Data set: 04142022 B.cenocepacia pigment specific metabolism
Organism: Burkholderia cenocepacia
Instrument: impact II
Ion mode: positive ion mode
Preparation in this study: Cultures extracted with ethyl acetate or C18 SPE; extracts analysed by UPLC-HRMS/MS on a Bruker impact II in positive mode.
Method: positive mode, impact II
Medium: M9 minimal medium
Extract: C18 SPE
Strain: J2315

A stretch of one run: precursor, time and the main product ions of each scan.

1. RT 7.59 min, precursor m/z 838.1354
mz: 70.066; 229.154; 245.113; 246.116; 583.324; 653.360; 827.427; 835.412; 836.418; 838.132
height: 11; 8; 100; 10; 8; 8; 8; 13; 11; 51

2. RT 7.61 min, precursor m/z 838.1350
mz: 70.065; 245.113; 246.116; 342.181; 583.325; 653.361; 827.429; 835.415; 836.418; 838.133
height: 11; 100; 13; 7; 8; 9; 6; 11; 13; 54

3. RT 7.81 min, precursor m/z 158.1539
mz: 102.091; 158.154
height: 21; 100

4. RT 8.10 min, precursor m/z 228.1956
mz: 86.006; 95.086; 111.985; 116.050; 144.044; 145.047
height: 21; 3; 3; 6; 100; 8

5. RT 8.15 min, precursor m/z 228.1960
mz: 81.070; 86.006; 95.086; 116.051; 144.044; 145.047; 175.147
height: 5; 26; 5; 9; 100; 10; 6

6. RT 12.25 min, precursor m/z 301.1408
mz: 90.055; 95.086; 282.244; 301.141
height: 13; 4; 8; 100

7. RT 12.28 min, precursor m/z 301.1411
mz: 90.055; 95.086; 282.243; 301.141
height: 11; 2; 5; 100

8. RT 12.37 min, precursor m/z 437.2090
mz: 195.013; 204.980; 235.064; 261.044; 279.054; 279.106; 297.065; 298.132; 307.138; 437.207
height: 20; 25; 16; 40; 29; 22; 20; 36; 52; 100

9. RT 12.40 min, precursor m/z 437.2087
mz: 195.012; 204.980; 217.053; 261.043; 279.055; 279.106; 297.064; 298.132; 307.137; 437.207
height: 25; 21; 14; 41; 26; 16; 20; 47; 56; 100

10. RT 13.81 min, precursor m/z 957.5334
mz: 105.070; 957.532
height: 2; 100

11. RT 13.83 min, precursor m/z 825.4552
mz: 425.214; 825.453
height: 4; 100

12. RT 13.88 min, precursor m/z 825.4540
mz: 199.095; 200.103; 825.452
height: 2; 2; 100

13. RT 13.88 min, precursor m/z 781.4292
mz: 171.063; 199.093; 243.119; 331.171; 781.427
height: 3; 3; 3; 3; 100

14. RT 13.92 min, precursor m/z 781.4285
mz: 155.069; 243.121; 781.428
height: 4; 2; 100

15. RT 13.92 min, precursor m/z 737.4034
mz: 127.036; 155.068; 156.075; 186.088; 199.094; 215.088; 287.145; 737.401
height: 3; 4; 5; 3; 9; 3; 4; 100

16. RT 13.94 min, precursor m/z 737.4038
mz: 111.042; 155.068; 156.075; 171.062; 186.085; 199.094; 215.089; 287.147; 737.401
height: 3; 3; 4; 3; 3; 7; 4; 5; 100

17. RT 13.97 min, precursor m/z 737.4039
mz: 111.041; 127.037; 155.068; 156.075; 171.063; 186.086; 199.094; 215.090; 287.146; 737.401
height: 3; 4; 4; 5; 6; 4; 6; 3; 4; 100

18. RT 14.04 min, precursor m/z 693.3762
mz: 111.043; 127.037; 142.060; 155.068; 171.063; 243.122; 259.114; 693.375
height: 3; 7; 7; 8; 10; 6; 4; 100

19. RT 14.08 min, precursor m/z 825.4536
mz: 507.275; 825.452
height: 5; 100

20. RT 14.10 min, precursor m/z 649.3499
mz: 111.042; 112.050; 127.036; 156.075; 171.063; 186.086; 188.065; 199.094; 215.089; 649.350
height: 48; 18; 48; 63; 18; 33; 16; 37; 31; 100

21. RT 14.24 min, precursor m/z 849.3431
mz: 155.071; 507.272; 849.343
height: 6; 16; 100

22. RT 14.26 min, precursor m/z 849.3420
mz: 155.071; 507.270; 849.342
height: 4; 9; 100

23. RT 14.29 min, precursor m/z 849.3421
mz: 281.100; 849.342
height: 4; 100

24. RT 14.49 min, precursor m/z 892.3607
mz: 69.034; 155.071; 281.101; 367.138; 385.146; 453.173; 889.879; 890.376; 892.360
height: 3; 5; 2; 3; 2; 2; 7; 7; 100

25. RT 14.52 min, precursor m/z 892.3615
mz: 69.034; 155.069; 367.136; 889.356; 889.876; 890.383; 892.360
height: 3; 7; 3; 4; 6; 7; 100

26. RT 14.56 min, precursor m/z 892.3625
mz: 69.033; 155.071; 889.884; 890.379; 892.361
height: 3; 8; 6; 10; 100

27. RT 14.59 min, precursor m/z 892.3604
mz: 69.034; 155.070; 889.355; 890.379; 892.361
height: 3; 6; 3; 7; 100

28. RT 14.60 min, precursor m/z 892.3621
mz: 155.071; 889.878; 892.360
height: 5; 7; 100

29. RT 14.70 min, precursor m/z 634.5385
mz: 301.140; 302.143; 304.261; 305.265; 353.266; 354.270
height: 3; 3; 37; 7; 100; 19

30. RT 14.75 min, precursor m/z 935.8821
mz: 69.034; 155.070; 367.134; 932.896; 933.399; 935.879
height: 2; 5; 2; 6; 5; 100

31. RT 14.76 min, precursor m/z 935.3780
mz: 155.070; 932.899; 933.402; 935.378
height: 6; 6; 7; 100

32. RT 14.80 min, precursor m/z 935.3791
mz: 155.071; 933.402; 935.378
height: 6; 5; 100

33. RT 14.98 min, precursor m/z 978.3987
mz: 132.065; 155.070; 975.914; 978.397
height: 3; 5; 6; 100

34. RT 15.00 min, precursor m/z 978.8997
mz: 132.066; 155.070; 978.899
height: 6; 5; 100

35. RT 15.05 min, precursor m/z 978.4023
mz: 132.066; 155.069; 978.398
height: 6; 6; 100

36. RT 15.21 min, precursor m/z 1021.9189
mz: 155.071; 1021.916
height: 4; 100

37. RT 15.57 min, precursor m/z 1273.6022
mz: 581.243; 582.247; 637.305; 638.308; 639.311; 1273.603
height: 13; 4; 100; 37; 6; 57

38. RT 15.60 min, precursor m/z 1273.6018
mz: 581.242; 582.247; 637.305; 638.309; 639.312; 1273.600
height: 14; 4; 100; 33; 6; 68

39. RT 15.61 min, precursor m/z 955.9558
mz: 581.242; 582.245; 637.305; 638.308; 639.310
height: 27; 8; 100; 40; 11

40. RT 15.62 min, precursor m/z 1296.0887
mz: 637.308; 659.287; 660.289; 661.294; 977.433; 977.934; 978.435; 978.937; 1293.601; 1296.084
height: 5; 100; 33; 7; 23; 27; 14; 5; 4; 45

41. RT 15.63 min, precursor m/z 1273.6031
mz: 581.242; 582.245; 637.304; 638.308; 639.311; 1273.601
height: 13; 4; 100; 36; 7; 70

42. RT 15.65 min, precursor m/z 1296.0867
mz: 637.305; 659.286; 659.788; 660.289; 661.291; 977.433; 977.935; 978.437; 978.937; 1296.083
height: 4; 100; 4; 34; 6; 22; 23; 14; 5; 43

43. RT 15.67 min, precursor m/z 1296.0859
mz: 637.307; 659.287; 660.290; 661.293; 977.434; 977.935; 978.438; 978.940; 1293.600; 1296.084
height: 5; 100; 36; 6; 24; 25; 16; 6; 3; 44

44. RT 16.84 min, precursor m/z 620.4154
mz: 540.004; 620.409
height: 14; 100

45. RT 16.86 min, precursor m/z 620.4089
mz: 540.008; 620.408
height: 15; 100

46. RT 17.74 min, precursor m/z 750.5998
mz: 189.014; 301.140; 413.266; 414.269; 415.270
height: 3; 12; 100; 22; 3

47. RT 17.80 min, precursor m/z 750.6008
mz: 189.016; 301.141; 413.265; 414.269; 415.272
height: 4; 13; 100; 29; 4

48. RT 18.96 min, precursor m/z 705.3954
mz: 95.085; 239.237; 294.279; 563.504; 564.507; 705.396
height: 4; 4; 3; 41; 15; 100

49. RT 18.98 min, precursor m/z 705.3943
mz: 95.085; 239.235; 294.279; 563.503; 564.507; 705.396
height: 4; 3; 3; 35; 15; 100

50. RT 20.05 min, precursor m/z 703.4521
mz: 563.503; 703.452
height: 3; 100

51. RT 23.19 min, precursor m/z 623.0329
mz: 331.955; 393.971; 413.977; 415.973; 455.987; 475.993; 477.990; 540.005; 558.017; 623.031
height: 21; 27; 19; 15; 24; 24; 32; 67; 18; 100

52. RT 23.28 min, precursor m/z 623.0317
mz: 331.953; 393.971; 413.977; 415.970; 455.988; 475.994; 477.989; 540.006; 558.017; 623.031
height: 30; 36; 24; 23; 29; 27; 40; 75; 34; 100

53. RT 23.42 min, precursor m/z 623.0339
mz: 331.954; 393.970; 413.977; 415.971; 455.988; 475.995; 477.990; 540.006; 558.016; 623.032
height: 21; 38; 21; 21; 25; 29; 33; 69; 24; 100

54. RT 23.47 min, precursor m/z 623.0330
mz: 331.953; 393.970; 413.976; 415.972; 455.988; 475.993; 477.990; 540.006; 558.016; 623.031
height: 21; 35; 20; 18; 24; 23; 36; 73; 24; 100

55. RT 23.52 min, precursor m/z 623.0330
mz: 331.954; 393.971; 413.977; 415.972; 455.988; 475.995; 477.991; 540.007; 558.018; 623.031
height: 30; 52; 30; 25; 31; 33; 48; 75; 31; 100

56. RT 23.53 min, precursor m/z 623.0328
mz: 331.954; 393.971; 413.975; 415.973; 455.988; 475.993; 477.988; 540.006; 558.017; 623.030
height: 26; 38; 21; 20; 29; 35; 34; 72; 24; 100

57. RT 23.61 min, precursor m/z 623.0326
mz: 331.955; 393.971; 413.975; 415.971; 455.988; 475.995; 477.989; 540.006; 558.017; 623.033
height: 26; 38; 17; 20; 29; 29; 37; 80; 23; 100

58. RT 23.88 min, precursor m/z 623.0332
mz: 331.953; 393.971; 413.977; 415.972; 455.987; 475.995; 477.989; 540.006; 558.016; 623.031
height: 31; 42; 20; 21; 21; 24; 40; 77; 28; 100

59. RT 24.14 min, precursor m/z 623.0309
mz: 393.971; 540.005; 623.035
height: 36; 71; 100

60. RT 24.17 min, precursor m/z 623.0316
mz: 331.954; 393.969; 475.994; 477.986; 540.008; 623.031
height: 24; 44; 47; 40; 80; 100
